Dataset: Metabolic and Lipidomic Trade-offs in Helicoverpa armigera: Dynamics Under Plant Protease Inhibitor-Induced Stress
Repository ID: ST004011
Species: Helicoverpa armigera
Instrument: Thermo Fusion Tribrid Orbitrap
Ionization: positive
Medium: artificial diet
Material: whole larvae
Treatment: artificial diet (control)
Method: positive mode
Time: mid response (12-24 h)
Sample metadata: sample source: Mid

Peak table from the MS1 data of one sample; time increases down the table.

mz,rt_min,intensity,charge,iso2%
369.185,0.67,1.0e5,-,-
279.168,0.67,9.5e4,-,-
576.346,0.67,9.1e4,-,-
585.284,0.67,8.4e4,-,-
523.252,0.67,8.3e4,1,-
439.288,0.67,8.1e4,-,-
375.127,0.67,8.0e4,-,-
425.273,0.67,7.5e4,-,-
357.247,0.67,7.3e4,-,-
483.073,0.67,7.3e4,-,-
578.291,0.67,7.1e4,-,-
265.153,0.67,6.4e4,-,-
314.205,0.67,6.0e4,-,-
497.259,0.67,5.7e4,-,-
269.124,0.67,5.6e4,-,-
281.105,0.70,4.6e5,1,-
331.126,0.70,2.1e5,-,-
274.211,0.70,1.4e5,-,-
283.049,0.70,1.4e5,-,-
313.066,0.70,1.2e5,-,-
342.236,0.70,1.1e5,-,-
260.195,0.70,1.1e5,-,-
301.093,0.70,1.0e5,-,-
335.144,0.70,8.3e4,-,-
317.097,0.70,7.8e4,-,-
429.056,0.70,7.1e4,-,-
360.189,0.70,6.7e4,-,-
297.201,0.70,6.6e4,-,-
314.148,0.70,6.5e4,-,-
403.134,0.70,6.2e4,-,-
306.211,0.70,6.2e4,-,-
369.211,0.70,6.0e4,-,-
499.098,0.70,5.8e4,-,-
406.052,0.70,5.2e4,-,-
267.205,0.70,5.0e4,-,-
387.236,0.70,4.7e4,-,-
254.184,0.70,4.6e4,-,-
302.148,0.70,4.5e4,-,-
413.083,0.70,4.3e4,-,-
387.139,0.73,8.4e5,1,-
349.160,0.73,5.0e5,-,-
305.134,0.73,4.2e5,-,-
328.231,0.73,3.7e5,-,-
479.249,0.73,2.7e5,1,-
311.123,0.73,2.5e5,-,-
267.178,0.73,2.4e5,-,-
311.204,0.73,1.9e5,-,-
259.983,0.73,1.9e5,-,-
366.210,0.73,1.8e5,-,-
376.220,0.73,1.5e5,-,-
531.253,0.73,1.4e5,-,-
570.337,0.73,1.1e5,-,-
299.253,0.73,9.0e4,-,-
306.262,0.73,8.9e4,-,-
568.308,0.73,8.4e4,-,-
288.201,0.73,7.7e4,-,-
272.210,0.73,5.9e4,-,-
516.336,0.73,5.8e4,-,-
261.108,0.73,5.6e4,-,-
471.278,0.73,5.5e4,-,-
342.200,0.73,5.3e4,-,-
372.257,0.73,5.1e4,-,-
599.853,0.73,5.0e4,-,-
422.158,0.73,4.9e4,-,-
322.185,0.73,4.8e4,-,-
383.180,0.76,3.3e5,1,-
371.144,0.76,2.9e5,-,-
300.191,0.76,2.4e5,-,-
345.129,0.76,1.9e5,-,-
466.288,0.76,1.5e5,-,-
459.304,0.76,1.3e5,1,-
432.210,0.76,1.3e5,-,-
364.134,0.76,1.1e5,-,-
566.305,0.76,9.5e4,-,-
351.200,0.76,9.0e4,-,-
357.129,0.76,7.4e4,-,-
309.108,0.76,7.0e4,-,-
548.295,0.76,6.5e4,-,-
359.144,0.76,6.3e4,-,-
369.128,0.76,6.0e4,-,-
394.146,0.76,5.9e4,-,-
337.139,0.76,5.8e4,-,-
410.228,0.76,5.6e4,-,-
399.175,0.76,5.6e4,-,-
517.205,0.76,5.5e4,-,-
267.097,0.76,5.4e4,-,-
431.165,0.76,5.0e4,-,-
373.196,0.76,4.8e4,-,-
441.293,0.79,6.1e5,1,-
367.137,0.79,4.3e5,-,-
297.092,0.79,3.4e5,1,-
412.243,0.79,3.3e5,1,-
356.190,0.79,2.6e5,-,-
313.139,0.79,2.0e5,1,-
385.196,0.79,1.9e5,1,-
255.107,0.79,1.7e5,-,-
405.093,0.79,1.6e5,-,-
493.214,0.79,1.5e5,-,-
305.122,0.79,1.5e5,-,-
439.206,0.79,1.3e5,-,-
